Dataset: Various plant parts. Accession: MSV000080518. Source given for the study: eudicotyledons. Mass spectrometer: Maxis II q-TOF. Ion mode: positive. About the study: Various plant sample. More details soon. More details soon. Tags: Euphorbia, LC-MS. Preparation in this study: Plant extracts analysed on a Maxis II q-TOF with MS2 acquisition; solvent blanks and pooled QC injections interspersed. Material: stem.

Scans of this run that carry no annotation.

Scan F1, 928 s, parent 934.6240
438.5027 408
471.2383 231
527.2999 497
528.3030 142
581.2381 164
583.3608 140
637.3002 357
693.3621 611
694.3663 244
731.4150 151
749.4263 999
750.4297 436
805.4899 299
806.4930 142

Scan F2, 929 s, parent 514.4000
109.0640 62
113.1324 36
181.0493 698
182.0529 60
199.0601 999
200.0641 106
255.1223 576
256.1248 91
311.1850 263
312.1884 50
367.2477 96
423.3091 69
497.3827 115
498.3871 35

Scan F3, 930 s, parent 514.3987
109.0647 61
113.1320 40
181.0495 642
182.0515 67
199.0601 999
200.0627 102
255.1220 606
256.1257 107
311.1839 281
312.1860 48
367.2471 117
423.3108 89
497.3804 146
498.3861 41

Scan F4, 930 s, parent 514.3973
109.0643 49
181.0492 729
182.0518 66
199.0595 999
200.0623 108
255.1221 742
256.1263 93
311.1842 297
312.1862 50
367.2457 131
423.3064 91
424.3124 31
497.3820 134
498.3855 49

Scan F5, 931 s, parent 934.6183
259.1684 910
260.1738 243
415.1748 177
471.2393 288
527.2996 615
528.3015 196
581.2361 159
637.3025 346
638.3051 139
693.3634 710
694.3616 230
749.4251 999
750.4246 517
805.4836 284

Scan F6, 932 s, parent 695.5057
256.1325 34
274.1459 49
302.1395 63
320.1476 999
321.1499 173
338.1584 71
376.2096 318
377.2132 62
394.2194 343
395.2255 94
506.3440 340
507.3479 106
618.4683 72
695.5083 26

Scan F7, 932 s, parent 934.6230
259.1675 999
260.1727 241
471.2350 176
527.3013 392
528.2972 119
583.3610 86
637.3005 222
693.3619 404
694.3660 153
731.4099 87
749.4260 726
750.4265 341
805.4902 253
806.4917 131

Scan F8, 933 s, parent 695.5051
256.1331 29
274.1405 44
302.1371 59
320.1474 999
321.1512 186
338.1595 81
376.2090 280
377.2143 79
394.2213 337
395.2231 81
506.3446 322
507.3475 109
618.4698 56
619.4715 29

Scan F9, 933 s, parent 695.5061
274.1440 39
292.1516 28
302.1384 60
320.1469 999
321.1500 189
338.1587 71
376.2100 257
377.2135 60
394.2209 306
395.2247 67
506.3441 334
507.3479 92
618.4706 59
619.4705 32

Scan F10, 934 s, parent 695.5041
256.1327 29
274.1417 48
302.1374 61
320.1477 999
321.1514 160
338.1593 73
376.2101 215
377.2168 42
394.2197 248
395.2254 51
432.2734 27
506.3449 218
507.3482 66
618.4695 41

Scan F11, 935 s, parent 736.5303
109.1024 134
217.1931 143
258.1496 155
313.1788 219
348.1416 999
366.1443 168
376.2122 89
409.3859 222
410.3796 90
460.2676 138
478.2744 138
590.4053 89
733.4996 130
734.4985 321

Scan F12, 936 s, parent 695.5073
256.1333 30
274.1423 43
302.1347 58
320.1476 999
321.1505 188
338.1581 79
376.2105 253
377.2110 63
394.2198 247
395.2230 65
506.3449 304
507.3462 110
562.4075 33
618.4688 54

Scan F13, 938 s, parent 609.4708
121.0646 46
174.1277 49
202.1209 39
204.1369 322
205.1405 44
248.1270 34
250.1417 41
276.1216 999
277.1249 163
294.1314 393
295.1373 74
350.1935 606
351.1979 117
462.3214 41

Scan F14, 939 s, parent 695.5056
256.1336 35
274.1419 58
302.1359 59
320.1478 999
321.1516 164
338.1576 94
376.2100 220
377.2137 37
394.2205 157
395.2230 31
432.2698 30
506.3450 231
507.3496 82
618.4687 43

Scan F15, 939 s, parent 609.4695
121.0641 41
174.1267 62
202.1217 33
204.1374 286
205.1416 45
248.1249 27
276.1216 999
277.1262 180
294.1316 417
295.1368 65
350.1953 572
351.1973 116
406.2555 26
462.3206 44

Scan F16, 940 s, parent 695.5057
274.1452 53
292.1533 33
302.1365 58
320.1471 999
321.1503 196
338.1566 104
376.2111 251
377.2106 41
394.2229 140
395.2207 34
506.3447 256
507.3445 86
562.4056 50
618.4675 52

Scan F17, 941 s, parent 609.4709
121.0644 39
174.1272 63
177.1269 37
202.1218 44
204.1368 328
205.1402 40
250.1419 41
276.1217 999
277.1248 167
294.1315 387
295.1344 70
350.1932 390
351.1976 83
462.3192 31

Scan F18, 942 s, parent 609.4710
121.0635 46
174.1272 56
202.1204 35
204.1376 340
205.1399 45
250.1422 39
276.1217 999
277.1250 176
294.1319 375
295.1345 60
350.1943 450
351.1962 104
406.2583 32
462.3189 34

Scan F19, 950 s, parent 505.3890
143.0831 254
199.1106 158
217.1185 405
227.1043 134
245.1147 324
301.2177 263
329.2441 474
330.2451 135
375.2534 360
487.3690 516
488.3820 339
489.4111 999
490.4146 370
503.3860 314

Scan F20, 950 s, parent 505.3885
80.9494 87
88.0771 87
217.1179 180
245.1149 343
263.1294 83
301.2128 138
329.2452 219
375.2504 173
487.3686 319
488.3738 118
489.4137 999
490.4189 416
503.3888 199
505.3929 94

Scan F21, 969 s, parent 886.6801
280.2594 38
409.3646 396
410.3672 101
582.5048 53
688.6182 91
706.6312 720
707.6351 312
708.6309 57
724.6422 999
725.6475 477
726.6459 96
850.6709 65
851.6775 33
868.6884 68

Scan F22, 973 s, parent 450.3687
419.3593 999

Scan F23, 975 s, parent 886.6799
261.2244 14
278.2482 14
688.6248 162
689.6251 78
690.6265 19
706.6342 999
707.6378 483
707.7222 24
708.6366 97
709.6405 10
724.6393 12
868.6846 130
869.6880 72
870.6962 16

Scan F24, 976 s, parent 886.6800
261.2212 19
278.2481 17
279.2331 10
688.6256 184
689.6269 88
690.6268 13
706.6351 999
707.6377 481
708.6403 108
709.6453 11
868.6865 164
869.6912 80
870.6965 16

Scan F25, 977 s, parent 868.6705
261.2190 17
278.2491 13
688.6265 175
689.6254 71
690.6359 12
704.6069 14
706.6335 999
707.6373 457
708.6398 105
709.6440 12

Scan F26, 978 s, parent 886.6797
261.2203 16
278.2458 13
688.6234 165
689.6281 72
690.6296 11
706.6343 999
707.6369 438
708.6396 90
868.6863 146
869.6885 84
870.6914 16

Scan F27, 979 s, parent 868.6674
261.2200 24
278.2471 16
688.6198 183
689.6292 69
690.6321 14
704.6165 74
705.6202 41
706.6341 999
707.6359 498
707.7731 10
708.6453 99
709.6483 11

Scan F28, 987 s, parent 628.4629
149.0596 186
177.0555 90
221.0443 154
239.0540 999
241.0717 398
295.1166 738
296.1186 114
297.1308 325
313.1271 600
314.1310 88
369.1881 371
371.2049 202
425.2534 145
481.3175 172

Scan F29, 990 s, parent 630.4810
169.0497 121
195.0657 113
197.0795 108
223.0581 110
239.0540 263
241.0692 999
242.0710 104
295.1153 107
297.1316 802
298.1337 121
313.1283 110
315.1425 254
371.2053 348
427.2667 123

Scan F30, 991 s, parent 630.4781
169.0493 103
195.0639 101
197.0790 112
221.0432 98
223.0588 110
239.0547 209
241.0696 999
242.0728 107
297.1320 641
298.1351 110
313.1264 102
315.1419 263
371.2056 293
427.2671 110

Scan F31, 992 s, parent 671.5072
233.0803 157
235.0957 139
236.0984 101
262.0792 99
279.0858 659
279.1735 110
280.0860 336
281.1039 121
297.0961 999
298.1024 552
299.1013 146
410.2204 239
425.3784 246
426.3876 115

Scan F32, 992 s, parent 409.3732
95.0866 153
109.1004 179
121.1006 229
123.1160 141
135.1166 168
137.1326 129
149.1313 420
163.1475 344
191.1789 999
192.1799 128
203.1798 193
205.1949 277
217.1919 186
219.2079 236

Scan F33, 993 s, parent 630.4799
197.0783 106
221.0434 332
223.0585 100
239.0514 237
241.0697 999
242.0731 132
295.1168 198
297.1307 528
298.1356 92
313.1244 165
315.1412 268
369.1880 139
371.2048 186
427.2667 130

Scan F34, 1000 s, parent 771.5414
121.0999 134
191.1818 161
285.1825 166
307.0779 187
321.1266 188
325.0910 351
338.1203 704
339.1440 999
339.1908 131
381.1581 414
398.1388 569
451.2668 149
469.2736 142
769.5546 712

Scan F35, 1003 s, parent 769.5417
263.0853 70
307.0786 364
325.0898 441
326.0883 63
338.1199 116
339.1401 225
340.1478 62
381.1545 999
382.1518 148
399.1620 70
409.3801 91
437.2102 67
469.2906 58
624.4275 68

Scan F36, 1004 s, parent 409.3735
109.1011 316
121.1014 136
123.1156 253
135.1155 236
137.1319 174
149.1311 506
163.1466 376
189.1628 209
191.1785 999
192.1806 141
203.1784 248
205.1943 298
217.1937 290
219.2101 286

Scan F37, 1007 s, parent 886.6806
105.0695 11
141.1267 14
279.2335 10
296.2574 39
452.4109 10
706.6311 176
707.6382 77
708.6404 16
724.6427 999
725.6458 456
726.6495 107
727.6464 12
868.6887 13
886.6912 89

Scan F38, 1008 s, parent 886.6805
105.0701 11
141.1262 13
296.2564 30
706.6310 191
707.6356 83
708.6372 15
724.6436 999
725.6465 481
726.6483 100
727.6595 11
868.6851 19

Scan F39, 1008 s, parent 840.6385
243.2076 22
261.2205 38
277.1555 30
278.2457 38
279.1735 72
295.1662 79
313.1775 77
355.1877 85
424.3767 21
660.5910 231
661.5959 97
678.6010 999
679.6042 456
680.6070 85

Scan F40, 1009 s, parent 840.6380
243.2101 13
261.2196 27
277.1584 14
278.2449 26
279.1726 35
295.1666 41
313.1780 42
355.1872 52
660.5900 192
661.5933 79
662.5971 14
678.6016 999
679.6046 443
680.6078 90

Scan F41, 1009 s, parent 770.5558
263.0906 86
279.0842 78
307.0791 453
308.0840 71
313.1772 125
325.0904 999
326.0911 180
381.1530 628
382.1535 127
399.1637 165
437.2164 134
455.2267 60
511.2932 157
623.4135 140

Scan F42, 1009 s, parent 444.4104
109.1009 291
123.1165 213
137.1316 202
149.1315 372
163.1471 389
189.1628 205
191.1784 678
203.1788 408
217.1935 242
219.2088 441
409.3804 999
410.3853 366
427.3904 740
428.3947 277

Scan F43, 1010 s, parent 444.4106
109.1007 167
149.1317 281
163.1472 340
189.1629 189
191.1783 654
203.1779 382
205.1937 192
207.1738 167
217.1937 218
219.2096 449
409.3809 999
410.3845 364
427.3919 774
428.3940 272

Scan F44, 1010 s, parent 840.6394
243.2097 16
261.2197 29
278.2451 26
295.1668 18
296.2555 15
355.1849 14
424.3759 15
660.5905 208
661.5911 96
662.5927 14
678.6006 999
679.6038 458
679.6920 19
680.6050 89

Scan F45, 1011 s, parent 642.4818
181.0480 232
209.0793 158
211.0585 216
213.0746 87
229.0692 515
253.0692 999
254.0723 157
309.1312 679
310.1330 128
314.1916 98
327.1412 148
341.1937 147
383.2043 397
426.3194 214

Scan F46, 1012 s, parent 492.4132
171.0136 35
223.1153 38
239.1138 30
449.3725 284
450.3732 143
457.3889 75
458.3942 21
474.4154 25
475.2989 25
475.3960 999
476.3992 379
477.3966 104
478.3948 16
492.4171 16

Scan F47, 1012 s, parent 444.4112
109.1009 207
149.1317 308
163.1473 372
189.1625 193
191.1786 655
203.1778 418
205.1937 194
207.1729 176
217.1934 242
219.2097 458
409.3810 999
410.3840 350
427.3915 740
428.3944 265

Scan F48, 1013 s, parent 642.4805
163.0748 75
181.0488 249
209.0791 148
211.0585 194
213.0741 198
229.0694 550
235.0594 85
253.0694 999
254.0718 131
309.1312 625
310.1339 121
327.1409 149
341.1931 157
383.2040 342

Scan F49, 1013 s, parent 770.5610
263.0879 104
279.0828 78
307.0787 512
308.0834 72
325.0897 999
326.0929 187
381.1516 787
382.1559 169
399.1608 119
437.2149 119
493.2780 80
511.2889 176
623.4124 196
624.4105 73

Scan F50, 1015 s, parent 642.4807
181.0484 247
209.0792 153
211.0582 89
213.0749 601
229.0692 238
235.0581 97
253.0696 999
254.0728 125
309.1316 650
310.1353 120
327.1418 209
341.1932 83
383.2039 347
455.3340 132

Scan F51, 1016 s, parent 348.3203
85.1030 65
95.0857 79
96.0880 54
97.1003 89
109.1000 61
125.1264 54
230.1414 81
239.2333 794
240.2383 159
275.2565 52
313.2718 999
314.2713 119
314.2975 81
332.2968 56

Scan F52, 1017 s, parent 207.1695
107.0872 164
109.1031 52
119.0849 87
120.0869 69
133.0991 125
135.1157 488
136.1154 45
147.1145 142
148.1133 63
149.1350 55
163.1464 213
189.1633 911
190.1678 158
207.1733 999

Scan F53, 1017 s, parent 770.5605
263.0915 81
279.0847 71
307.0789 489
308.0833 90
325.0905 954
326.0926 142
381.1528 999
382.1548 197
399.1632 188
437.2113 112
493.2777 93
511.2884 247
623.4158 272
624.4164 84

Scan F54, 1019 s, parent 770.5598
263.0897 79
279.0835 70
307.0795 467
308.0822 70
325.0901 999
326.0940 147
381.1532 879
382.1543 198
399.1642 195
437.2141 92
493.2776 91
511.2871 302
623.4134 258
624.4153 100

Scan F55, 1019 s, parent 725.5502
248.1271 39
250.1428 27
294.1328 999
295.1364 181
312.1415 200
313.1447 31
354.1564 39
406.2560 59
424.2699 65
425.2713 33
466.2749 49
536.3918 115
537.3987 38
666.5258 32

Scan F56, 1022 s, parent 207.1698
107.0858 53
119.0839 86
123.1148 44
133.1010 140
134.1032 31
135.1174 388
136.1177 38
147.1162 169
149.1325 75
151.1120 87
163.1465 140
189.1631 889
190.1661 88
207.1733 999

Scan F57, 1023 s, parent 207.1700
105.0691 25
107.0867 102
119.0839 92
121.0995 37
133.1005 158
135.1164 362
147.1169 118
149.1312 39
151.1107 49
161.1372 45
163.1473 84
189.1625 775
190.1655 100
207.1739 999

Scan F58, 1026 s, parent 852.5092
124.0391 452
239.2362 588
253.1951 236
281.1897 999
282.1932 232
299.1997 377
300.2032 78
311.2578 146
404.2222 389
405.2235 93
422.2321 218
464.2379 102
792.5021 287
793.5082 161

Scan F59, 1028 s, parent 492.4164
153.0021 15
155.0219 12
171.0150 47
223.1171 31
239.1127 22
457.3885 74
458.3863 22
474.4190 24
475.2975 19
475.3995 999
476.4018 396
477.3998 143
478.4121 14
490.4156 15

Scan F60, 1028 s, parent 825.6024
334.1641 323
335.1700 51
350.1591 40
352.1748 999
353.1774 198
392.1715 34
448.2328 52
464.3002 338
465.3023 84
524.3133 48
576.4279 84
636.4439 106
637.4532 35
748.5771 54

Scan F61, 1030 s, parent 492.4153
171.0135 40
177.1647 14
223.1191 29
239.1134 23
457.3880 95
458.3768 18
458.4005 16
474.4172 35
475.3058 20
475.4003 999
476.4018 440
476.4798 15
477.3987 120
478.4042 17

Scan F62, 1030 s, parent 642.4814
165.0527 46
193.0484 87
211.0597 999
212.0635 109
213.0746 68
229.0698 157
253.0697 222
309.1331 94
323.1827 131
327.1429 41
341.1949 147
383.2074 59
453.3191 180
454.3220 57

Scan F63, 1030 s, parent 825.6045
332.1489 48
334.1631 407
335.1646 65
350.1595 81
352.1747 999
353.1791 180
394.1834 64
448.2295 64
464.3004 371
465.3019 87
524.3205 84
576.4311 73
636.4445 114
748.5722 49

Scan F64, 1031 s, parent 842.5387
237.1271 99
267.1743 104
277.1593 282
279.1739 700
280.1758 144
295.1685 803
296.1717 174
313.1789 786
314.1830 150
337.1783 147
355.1900 999
356.1933 219
409.2362 130
633.4127 148

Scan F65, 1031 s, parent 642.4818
193.0487 85
211.0596 999
212.0635 94
213.0753 120
229.0693 304
250.1063 107
253.0701 370
268.1184 207
269.1207 98
309.1322 173
323.1839 111
341.1952 169
383.2032 85
453.3223 171

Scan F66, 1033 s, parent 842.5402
237.1267 94
267.1723 109
277.1573 277
279.1736 687
280.1761 121
295.1687 755
296.1715 147
313.1787 808
314.1819 170
337.1789 137
355.1892 999
356.1931 229
409.2365 118
633.4118 122

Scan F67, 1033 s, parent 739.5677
251.0907 283
269.1016 999
306.1334 57
308.1482 768
309.1504 141
311.1102 60
326.1595 258
348.1432 78
381.2255 222
404.2064 53
438.2847 216
439.2866 58
550.4077 116
553.3735 64

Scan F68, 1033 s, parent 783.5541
123.1152 28
184.0726 999
185.0737 29
211.0418 96
212.0504 30
269.1024 41
351.1405 53
395.1529 30
433.2981 34
465.2812 38
603.4833 52
747.5770 38
780.6033 89
781.6254 200

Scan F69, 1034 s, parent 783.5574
184.0724 999
185.0719 32
211.0411 89
351.1423 60
409.2280 47
409.3749 37
434.3058 30
463.2649 45
594.4238 29
603.4879 41
682.4838 29
780.5934 72
781.6107 194
781.6890 31

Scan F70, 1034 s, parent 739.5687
251.0904 392
269.1018 999
306.1316 84
308.1488 750
309.1510 140
311.1120 125
326.1585 240
348.1433 85
381.2250 242
438.2843 222
439.2876 62
493.3530 51
550.4100 124
553.3734 95

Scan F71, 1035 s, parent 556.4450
113.1331 114
125.0232 72
167.0331 894
168.0365 71
185.0438 999
186.0470 69
203.0552 123
297.1680 510
298.1694 72
315.1780 334
316.1841 72
409.2916 84
539.4288 134
540.4313 49

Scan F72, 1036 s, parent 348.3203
95.0858 153
109.0994 163
137.1244 95
230.1353 188
239.2352 999
240.2450 213
257.2508 106
290.1576 177
297.2447 87
313.2731 931
313.3184 114
314.2729 250
331.2877 332
332.2838 129

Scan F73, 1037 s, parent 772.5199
253.1933 262
271.2040 138
281.1895 999
282.1915 211
299.1993 896
300.2027 190
355.2252 199
373.2336 100
415.2472 437
416.2505 115
475.2683 229
561.4285 258
562.4323 101
695.4879 97

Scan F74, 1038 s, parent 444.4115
109.1013 192
149.1322 274
163.1476 247
189.1629 187
191.1790 999
192.1819 175
203.1785 258
205.1940 248
217.1942 192
219.2096 263
409.3821 777
410.3846 287
427.3926 597
428.3959 208

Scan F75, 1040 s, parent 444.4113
109.1011 166
149.1322 272
163.1477 266
189.1627 165
191.1791 999
192.1819 157
203.1787 250
205.1944 248
217.1942 184
219.2100 240
409.3823 758
410.3857 266
427.3925 563
428.3950 197

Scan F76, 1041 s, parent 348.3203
95.0854 154
109.1063 80
109.1271 73
123.1112 73
135.1252 80
155.1268 75
157.1064 71
164.1480 71
239.2384 779
240.2522 100
313.2739 999
314.2669 81
330.3665 71
331.2792 260

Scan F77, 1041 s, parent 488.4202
89.0241 151
113.1325 250
135.0288 999
191.1777 83
201.1468 89
203.1762 50
247.1515 314
248.1565 54
359.2800 230
409.3805 311
410.3898 102
471.4026 156
472.4029 64
475.4041 50

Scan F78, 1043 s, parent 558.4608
71.0867 17
97.0649 11
113.1316 44
141.0537 33
169.0493 779
170.0517 80
187.0596 999
188.0630 105
299.1828 258
300.1861 44
411.3083 64
412.3103 12
429.3234 12
541.4447 35

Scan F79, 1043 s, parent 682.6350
95.0857 98
109.1012 118
135.1153 94
149.1316 248
163.1483 90
177.1639 90
189.1616 96
191.1782 491
203.1786 148
205.1934 316
217.1943 268
219.2084 93
409.3813 999
410.3842 369

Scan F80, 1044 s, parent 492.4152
121.0126 16
171.0122 28
223.1154 41
239.1099 26
391.3032 13
457.3866 74
458.3960 19
474.4232 28
475.2984 16
475.3982 999
475.4797 26
476.3998 380
477.3987 132
478.4000 28

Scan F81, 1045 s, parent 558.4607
71.0883 16
113.1311 42
141.0560 30
167.0318 28
169.0492 730
170.0500 65
185.0417 19
187.0588 999
188.0615 87
299.1841 230
300.1845 46
411.3079 50
412.3121 19
541.4342 21

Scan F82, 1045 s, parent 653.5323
161.0593 45
179.0693 50
207.0643 130
225.0754 999
243.0853 406
262.1061 60
264.1221 435
265.1239 76
280.1167 78
282.1321 264
283.1347 40
355.2102 331
394.2571 63
467.3353 211

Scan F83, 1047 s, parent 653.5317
161.0592 43
179.0694 54
207.0645 125
225.0754 999
243.0854 402
262.1065 105
264.1219 271
265.1246 44
280.1163 128
282.1322 153
355.2097 304
394.2567 39
467.3352 182
579.4604 37

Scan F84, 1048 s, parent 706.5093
147.1164 71
159.1158 58
161.1317 254
239.1777 297
257.1876 482
258.1915 89
267.1728 360
268.1770 73
285.1836 999
286.1862 189
345.2393 322
346.2425 68
373.2329 122
409.3816 76

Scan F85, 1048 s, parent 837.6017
346.1623 416
347.1680 92
364.1730 999
365.1765 186
406.1842 37
424.1900 33
476.2976 373
477.3004 105
536.3206 77
588.4207 60
648.4507 106
649.4551 50
760.5707 57
761.5778 34

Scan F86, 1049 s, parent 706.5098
147.1171 73
159.1168 64
161.1314 215
191.1768 55
239.1776 277
257.1878 421
258.1931 85
267.1713 297
285.1830 999
286.1870 175
345.2390 313
346.2407 69
373.2360 128
409.3801 150

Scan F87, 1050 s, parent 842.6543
262.2516 27
263.2379 12
280.2630 46
298.2717 16
424.3771 19
644.5956 21
662.6054 136
663.6080 58
664.6094 10
680.6179 999
681.6204 465
682.6246 89

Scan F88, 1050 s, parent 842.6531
262.2520 15
280.2620 29
424.3764 10
644.5957 15
662.6058 105
663.6104 42
680.6173 999
681.6210 390
682.6205 79
683.6238 10

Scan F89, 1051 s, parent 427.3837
95.0855 219
109.1001 419
123.1154 211
135.1171 235
149.1314 440
163.1466 281
177.1624 211
191.1785 999
203.1775 209
205.1927 558
217.1943 178
219.2088 299
409.3810 378
425.3748 430

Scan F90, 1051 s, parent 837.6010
346.1630 590
347.1667 105
364.1733 999
365.1760 196
406.1836 80
476.2986 459
477.2990 114
536.3196 131
537.3203 38
588.4213 69
648.4412 149
649.4470 73
760.5740 79
761.5844 57

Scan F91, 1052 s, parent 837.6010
346.1626 631
347.1660 113
364.1738 999
365.1757 198
406.1833 127
476.2984 522
477.3017 155
536.3182 155
537.3326 53
588.4238 103
648.4434 270
649.4458 102
760.5688 124
761.5781 103
